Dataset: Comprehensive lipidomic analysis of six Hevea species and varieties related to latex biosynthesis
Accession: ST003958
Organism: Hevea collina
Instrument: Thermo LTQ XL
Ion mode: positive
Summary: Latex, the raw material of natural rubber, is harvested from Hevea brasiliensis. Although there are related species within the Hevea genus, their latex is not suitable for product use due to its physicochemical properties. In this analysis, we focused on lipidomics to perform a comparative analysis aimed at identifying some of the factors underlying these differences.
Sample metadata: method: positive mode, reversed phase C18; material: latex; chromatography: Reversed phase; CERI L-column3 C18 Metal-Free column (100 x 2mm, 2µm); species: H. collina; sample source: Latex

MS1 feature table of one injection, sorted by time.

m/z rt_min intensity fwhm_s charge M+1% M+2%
281.1 0.08 1.9e3 6 - - -
299.1 0.11 4.8e3 14 - - -
1181.1 0.17 2.2e3 3 - - -
341.1 0.21 3.9e3 11 - - -
416.0 0.24 2.3e3 7 - - -
228.8 0.27 1.4e3 6 - - -
223.1 0.33 2.5e3 9 - - -
299.1 0.39 4.4e3 12 - - -
281.1 0.45 2.0e3 6 - - -
341.1 0.47 3.7e3 6 - - -
1146.6 0.51 2.7e3 33 - - -
355.1 0.65 7.0e3 8 - - -
503.1 0.68 2.4e3 5 - - -
221.1 0.71 5.8e3 13 - - -
341.1 0.73 3.7e3 12 - - -
1163.7 0.76 2.5e3 4 - - -
221.1 0.81 5.5e3 65 - - -
223.1 0.81 2.9e3 5 - - -
359.0 0.88 3.3e3 18 - - -
341.1 0.90 2.3e3 4 - - -
1129.9 0.94 5.7e3 101 - - -
341.1 0.97 4.4e3 3 - - -
299.1 1.02 6.2e3 41 - - -
293.1 1.19 9.7e3 14 - - -
527.2 1.19 5.5e3 18 - - -
629.4 1.19 4.7e3 12 - - -
555.4 1.19 3.1e3 22 - - -
302.2 1.19 2.3e3 26 - - -
277.1 1.25 6.0e3 19 - - -
385.3 1.30 4.2e3 24 - - -
743.4 1.36 8.8e3 18 1 63 -
298.2 1.36 6.6e3 23 - - -
499.3 1.36 6.2e3 28 - - -
219.2 1.36 2.1e3 24 - - -
768.5 1.43 8.4e3 21 1 56 -
896.6 1.43 3.1e3 17 - - -
202.1 1.50 3.9e3 26 - - -
467.4 1.57 7.2e3 16 - - -
429.1 1.64 4.3e3 188 - - -
1146.6 1.67 2.8e3 84 - - -
786.5 1.70 6.9e3 10 - - -
481.4 1.72 3.9e3 7 - - -
517.3 1.74 4.4e3 8 - - -
787.5 1.74 3.4e3 9 - - -
755.5 1.79 4.7e3 9 - - -
699.4 1.79 2.4e3 3 - - -
598.4 1.81 4.7e3 8 - - -
341.1 1.82 4.3e3 11 - - -
202.1 1.83 1.9e3 6 - - -
698.4 1.84 3.5e3 11 - - -
223.1 1.86 2.5e3 13 - - -
359.0 1.90 4.8e3 60 - - -
503.1 1.92 3.4e3 57 - - -
1303.3 1.92 2.0e3 7 - - -
299.1 1.93 4.6e3 32 - - -
1163.7 1.99 2.2e3 13 - - -
341.1 2.01 3.7e3 14 - - -
209.2 2.01 1.6e3 10 - - -
341.1 2.14 2.8e3 5 - - -
355.1 2.15 8.9e3 101 - - -
223.1 2.28 3.2e3 12 - - -
221.1 2.32 5.4e3 31 - - -
503.1 2.42 5.3e3 18 - - -
281.0 2.44 4.2e3 11 - - -
1181.1 2.44 1.6e3 9 - - -
341.1 2.45 4.1e3 22 - - -
415.2 2.45 3.9e3 14 - - -
359.0 2.46 4.4e3 37 - - -
617.4 2.58 9.7e3 11 - - -
581.4 2.58 5.3e3 10 - - -
341.1 2.61 3.7e3 13 - - -
503.1 2.66 5.5e3 6 - - -
281.1 2.66 5.0e3 18 - - -
503.1 2.71 4.0e3 30 - - -
460.3 2.83 9.1e3 14 - - -
432.2 2.83 6.0e3 12 - - -
263.1 2.90 6.6e3 15 - - -
207.1 2.90 5.4e3 11 - - -
900.5 2.90 4.5e3 17 - - -
295.1 2.90 3.0e3 16 - - -
355.1 2.90 9.6e3 50 - - -
341.1 2.90 3.1e3 16 - - -
438.2 2.91 3.8e3 11 - - -
221.1 2.98 5.1e3 81 - - -
341.1 3.03 4.0e3 18 - - -
223.1 3.12 2.4e3 15 - - -
341.1 3.33 4.1e3 7 - - -
281.1 3.34 8.6e3 7 - - -
299.1 3.40 4.8e3 59 - - -
416.2 3.42 4.1e3 17 - - -
341.1 3.46 3.9e3 9 - - -
1146.6 3.57 2.9e3 78 - - -
341.1 3.62 3.7e3 10 - - -
228.4 3.62 1.4e3 6 - - -
341.1 3.69 2.2e3 13 - - -
415.2 3.73 9.7e3 13 1 32 -
223.1 3.82 1.9e3 10 - - -
355.1 3.91 8.0e3 43 - - -
1146.6 3.94 2.8e3 15 - - -
1163.7 3.94 2.0e3 7 - - -
1303.3 3.95 1.9e3 8 - - -
219.1 3.97 2.3e3 5 - - -
299.1 4.00 4.8e3 31 - - -
221.1 4.03 4.1e3 19 - - -
503.1 4.05 3.0e3 70 - - -
1129.9 4.07 5.9e3 163 - - -
437.2 4.08 4.1e3 6 - - -
415.2 4.11 3.6e3 5 - - -
415.0 4.12 6.0e3 36 - - -
223.1 4.12 3.3e3 8 - - -
341.1 4.12 3.0e3 11 - - -
429.1 4.13 4.7e3 4 - - -
221.1 4.18 3.8e3 9 - - -
341.1 4.18 2.5e3 6 - - -
355.1 4.19 8.5e3 11 - - -
341.1 4.27 4.7e3 6 - - -
1303.2 4.27 1.9e3 6 - - -
415.2 4.29 1.9e3 7 - - -
1146.6 4.36 3.0e3 24 - - -
322.1 4.39 1.9e3 14 - - -
429.1 4.40 4.3e3 39 - - -
341.1 4.44 3.5e3 5 - - -
359.0 4.48 4.2e3 62 - - -
355.1 4.49 9.1e3 16 - - -
1163.6 4.50 2.4e3 5 - - -
503.1 4.53 3.2e3 31 - - -
416.0 4.53 1.9e3 6 - - -
221.1 4.58 4.8e3 24 - - -
341.1 4.64 4.3e3 17 - - -
221.1 4.64 4.2e3 6 - - -
1303.2 4.64 1.8e3 6 - - -
1181.1 4.72 2.0e3 6 - - -
225.0 4.76 1.7e3 6 - - -
341.1 4.79 2.7e3 3 - - -
355.1 4.83 8.5e3 103 - - -
221.1 4.88 4.0e3 27 - - -
341.1 4.89 3.3e3 10 - - -
503.1 4.95 3.7e3 18 - - -
281.1 5.06 2.0e3 6 - - -
299.1 5.07 5.2e3 34 - - -
281.0 5.11 4.1e3 21 - - -
341.1 5.15 3.8e3 10 - - -
503.1 5.18 3.0e3 16 - - -
503.1 5.20 3.7e3 6 - - -
221.1 5.24 3.2e3 8 - - -
299.1 5.27 5.1e3 13 - - -
415.0 5.29 4.9e3 20 - - -
322.1 5.38 1.8e3 7 - - -
221.1 5.42 4.1e3 15 - - -
1146.6 5.42 2.9e3 94 - - -
1181.1 5.47 2.0e3 5 - - -
341.1 5.49 4.6e3 16 - - -
1129.9 5.54 5.8e3 75 - - -
299.1 5.60 4.6e3 16 - - -
503.1 5.62 4.3e3 14 - - -
223.0 5.62 2.7e3 23 - - -
219.2 5.63 1.8e3 10 - - -
503.1 5.66 4.1e3 8 - - -
359.0 5.69 3.9e3 4 - - -
299.1 5.70 4.4e3 20 - - -
221.1 5.76 5.6e3 8 - - -
1106.7 5.78 3.9e3 50 - - -
225.0 5.78 1.6e3 7 - - -
341.1 5.81 3.4e3 20 - - -
281.1 5.81 2.1e3 5 - - -
223.1 5.91 2.4e3 8 - - -
415.0 5.93 5.4e3 46 - - -
219.2 5.93 3.3e3 10 - - -
281.1 5.97 2.6e3 10 - - -
504.2 5.97 2.3e3 6 - - -
322.0 6.02 1.6e3 8 - - -
217.2 6.12 1.4e3 6 - - -
299.1 6.21 5.2e3 17 - - -
341.1 6.26 4.2e3 7 - - -
223.0 6.32 2.9e3 4 - - -
359.0 6.33 4.5e3 40 - - -
355.1 6.35 6.6e3 6 - - -
429.1 6.35 4.7e3 12 - - -
203.1 6.39 1.4e3 8 - - -
281.1 6.40 4.3e3 57 - - -
225.0 6.42 2.0e3 6 - - -
299.1 6.49 5.3e3 44 - - -
504.1 6.53 1.7e3 9 - - -
223.0 6.54 3.0e3 13 - - -
415.1 6.56 2.0e3 13 - - -
341.1 6.57 3.6e3 13 - - -
583.2 6.57 2.3e3 6 - - -
355.1 6.59 7.1e3 6 - - -
503.1 6.60 5.4e3 19 - - -
281.1 6.63 2.0e3 7 - - -
223.1 6.66 2.2e3 8 - - -
519.2 6.73 2.6e3 10 - - -
1129.9 6.75 5.7e3 62 - - -
219.2 6.77 2.7e3 13 - - -
503.1 6.78 6.6e3 8 - - -
341.1 6.78 3.4e3 9 - - -
1146.6 6.78 2.9e3 45 - - -
223.0 6.83 2.8e3 6 - - -
203.1 6.83 1.8e3 11 - - -
355.1 6.87 7.1e3 21 - - -
341.1 6.88 4.2e3 8 - - -
519.1 6.95 3.0e3 7 - - -
1146.6 6.98 3.0e3 8 - - -
356.1 6.98 2.2e3 4 - - -
341.1 6.99 4.3e3 8 - - -
223.1 6.99 3.3e3 9 - - -
221.1 7.06 4.3e3 11 - - -
355.1 7.12 8.7e3 18 - - -
225.0 7.14 2.2e3 6 - - -
341.1 7.17 3.6e3 13 - - -
299.1 7.19 6.2e3 39 - - -
503.1 7.20 6.6e3 22 - - -
359.0 7.21 4.6e3 33 - - -
223.1 7.21 3.0e3 6 - - -
219.2 7.23 2.2e3 7 - - -
341.1 7.24 4.3e3 7 - - -
583.2 7.28 2.9e3 15 - - -
223.1 7.33 2.8e3 7 - - -
341.1 7.35 4.5e3 4 - - -
1163.7 7.35 2.3e3 10 - - -
225.1 7.39 2.2e3 6 - - -
341.1 7.41 4.2e3 8 - - -
221.1 7.42 4.7e3 38 - - -
504.1 7.42 3.2e3 8 - - -
205.3 7.46 1.4e3 4 - - -
790.4 7.47 3.4e3 6 - - -
519.1 7.49 2.1e3 6 - - -
429.1 7.54 4.8e3 15 - - -
504.2 7.56 2.8e3 8 - - -
209.1 7.57 2.1e3 3 - - -
341.1 7.59 4.9e3 21 - - -
219.2 7.63 1.9e3 4 - - -
519.1 7.64 3.5e3 55 - - -
225.0 7.64 2.1e3 9 - - -
223.1 7.68 2.9e3 15 - - -
790.4 7.69 3.6e3 11 - - -
503.1 7.70 7.3e3 222 - - -
1146.6 7.71 3.1e3 43 - - -
223.1 7.75 4.2e3 36 - - -
504.1 7.77 3.2e3 3 - - -
504.1 7.80 2.5e3 7 - - -
238.1 7.80 1.4e3 6 - - -
225.0 7.82 2.4e3 5 - - -
401.1 7.82 2.1e3 6 - - -
355.1 7.83 9.3e3 17 - - -
430.2 7.84 1.4e3 6 - - -
359.0 7.87 4.7e3 8 - - -
533.3 7.87 1.6e3 5 - - -
340.4 7.88 5.0e3 10 - - -
299.1 7.90 4.6e3 20 - - -
415.0 7.94 6.5e3 52 - - -
595.2 7.95 5.8e3 20 - - -
1163.6 7.97 2.3e3 9 - - -
281.1 8.02 2.6e3 10 - - -
341.1 8.03 4.2e3 8 - - -
359.0 8.04 4.6e3 12 - - -
487.3 8.10 3.8e3 6 - - -
583.2 8.11 4.4e3 72 - - -
341.1 8.14 4.8e3 4 - - -
219.2 8.14 2.4e3 14 - - -
209.1 8.20 1.9e3 9 - - -
299.1 8.21 5.2e3 18 - - -
532.3 8.21 3.4e3 38 - - -
504.2 8.24 2.6e3 5 - - -
355.1 8.26 8.1e3 58 - - -
341.1 8.28 4.2e3 8 - - -
762.3 8.30 2.9e3 15 - - -
203.1 8.30 2.5e3 8 - - -
790.4 8.31 4.2e3 34 - - -
341.1 8.33 5.2e3 4 - - -
532.4 8.33 4.0e3 6 - - -
225.0 8.33 2.6e3 15 - - -
595.2 8.37 6.3e3 26 - - -
281.1 8.37 2.8e3 13 - - -
487.3 8.40 5.0e3 20 - - -
504.1 8.40 2.8e3 3 - - -
341.1 8.42 5.1e3 4 - - -
221.1 8.45 5.1e3 28 - - -
281.1 8.48 3.6e3 5 - - -
1146.6 8.51 2.8e3 65 - - -
1129.9 8.53 5.9e3 86 - - -
519.1 8.53 3.4e3 6 - - -
219.1 8.53 1.6e3 3 - - -
1106.7 8.55 3.1e3 13 - - -
595.2 8.56 6.4e3 22 1 55 -
790.4 8.58 5.5e3 17 - - -
322.1 8.59 1.7e3 11 - - -
429.1 8.60 5.1e3 60 - - -
209.1 8.60 2.8e3 34 - - -
533.4 8.62 2.0e3 8 - - -
547.3 8.63 2.9e3 10 - - -
225.0 8.63 2.3e3 21 - - -
341.1 8.67 5.2e3 12 - - -
621.2 8.70 2.0e3 11 - - -
551.4 8.74 8.9e3 13 1 37 -
528.4 8.74 3.5e3 9 - - -
219.2 8.74 2.5e3 35 - - -
331.2 8.74 2.5e3 12 - - -
281.1 8.80 3.1e3 14 - - -
431.2 8.81 3.4e3 5 - - -
595.2 8.84 8.0e3 117 - - -
359.0 8.84 4.8e3 48 - - -
767.3 8.85 3.3e3 19 - - -
1031.5 8.85 3.2e3 13 - - -
221.1 8.88 4.3e3 7 - - -
341.1 8.90 3.7e3 5 - - -
596.2 8.90 3.1e3 46 - - -
416.0 8.92 1.9e3 4 - - -
745.3 8.93 4.8e3 64 - - -
519.2 8.93 2.9e3 13 - - -
790.4 8.95 8.1e3 52 - - -
341.1 8.95 6.4e3 5 - - -
497.2 8.95 4.3e3 24 - - -
225.1 8.97 2.6e3 4 - - -
791.4 8.99 3.9e3 42 - - -
415.0 9.00 6.2e3 57 - - -
533.4 9.02 2.3e3 20 - - -
341.1 9.09 5.1e3 12 - - -
762.3 9.09 4.7e3 52 1 65 -
557.3 9.14 7.1e3 16 - - -
492.3 9.19 7.3e3 13 - - -
571.4 9.19 6.5e3 11 - - -
258.1 9.19 6.0e3 11 - - -
550.4 9.19 3.5e3 10 - - -
649.3 9.22 5.1e3 12 - - -
341.1 9.22 4.7e3 7 - - -
717.3 9.22 4.6e3 12 - - -
281.1 9.22 3.4e3 11 - - -
529.4 9.25 4.5e3 8 - - -
621.2 9.26 2.1e3 9 - - -
1129.9 9.28 5.5e3 91 - - -
221.1 9.28 4.1e3 97 - - -
767.3 9.28 2.4e3 7 - - -
519.2 9.29 3.1e3 35 - - -
429.1 9.30 5.5e3 86 - - -
1146.6 9.30 2.6e3 24 - - -
281.1 9.41 3.5e3 75 - - -
431.2 9.41 3.3e3 30 - - -
1031.5 9.43 5.0e3 21 1 45 -
487.3 9.46 6.9e3 33 - - -
401.1 9.46 2.9e3 18 - - -
621.2 9.47 3.4e3 9 - - -
331.2 9.47 2.8e3 28 - - -
504.1 9.48 2.6e3 12 - - -
382.0 9.48 1.6e3 9 - - -
639.2 9.50 5.5e3 50 - - -
790.6 9.51 3.4e3 17 - - -
371.1 9.52 2.2e3 17 - - -
355.1 9.54 8.7e3 32 - - -
488.3 9.55 3.2e3 61 - - -
209.1 9.57 2.6e3 50 - - -
415.1 9.58 2.6e3 28 - - -
357.2 9.58 2.2e3 17 - - -
533.4 9.61 4.1e3 9 - - -
596.2 9.64 2.7e3 27 - - -
225.0 9.64 2.6e3 42 - - -
341.1 9.70 5.5e3 26 - - -
791.4 9.70 3.7e3 70 - - -
767.3 9.70 3.1e3 30 - - -
265.3 9.73 8.9e3 9 - - -
487.3 9.73 7.9e3 48 - - -
504.1 9.73 2.7e3 22 - - -
439.3 9.76 9.9e3 12 - - -
299.1 9.76 5.8e3 145 - - -
339.3 9.76 3.4e3 9 - - -
431.2 9.76 3.1e3 29 - - -
283.3 9.84 9.8e3 11 - - -
331.2 9.84 4.0e3 56 - - -
519.2 9.84 2.5e3 29 - - -
640.2 9.92 2.8e3 12 - - -
209.1 9.92 2.4e3 41 - - -
1039.5 10.00 5.6e3 51 - - -
790.4 10.00 5.1e3 35 - - -
1012.5 10.04 7.2e3 38 - - -
1296.6 10.06 4.6e3 30 - - -
1038.5 10.08 9.2e3 47 - - -
993.4 10.09 5.3e3 50 1 67 -
745.3 10.11 4.1e3 49 - - -
219.2 10.13 3.5e3 11 - - -
596.2 10.13 3.4e3 22 - - -
401.1 10.13 2.7e3 44 - - -
1129.9 10.18 5.5e3 78 - - -
594.6 10.18 3.2e3 34 - - -
411.2 10.30 4.4e3 13 - - -
225.0 10.30 3.0e3 20 - - -
1146.6 10.30 2.7e3 62 - - -
307.2 10.37 2.0e3 21 - - -
415.1 10.43 3.4e3 41 - - -
297.1 10.44 1.6e3 22 - - -
341.1 10.48 6.2e3 30 - - -
311.3 10.48 3.4e3 62 - - -
209.1 10.48 2.6e3 44 - - -
359.0 10.51 4.9e3 90 - - -
519.1 10.51 2.8e3 39 - - -
339.3 10.57 8.1e3 13 - - -
281.0 10.67 5.1e3 85 - - -
519.2 10.67 2.8e3 68 - - -
223.1 10.72 5.4e3 48 - - -
299.1 10.73 6.3e3 88 - - -
281.1 10.76 3.2e3 15 - - -
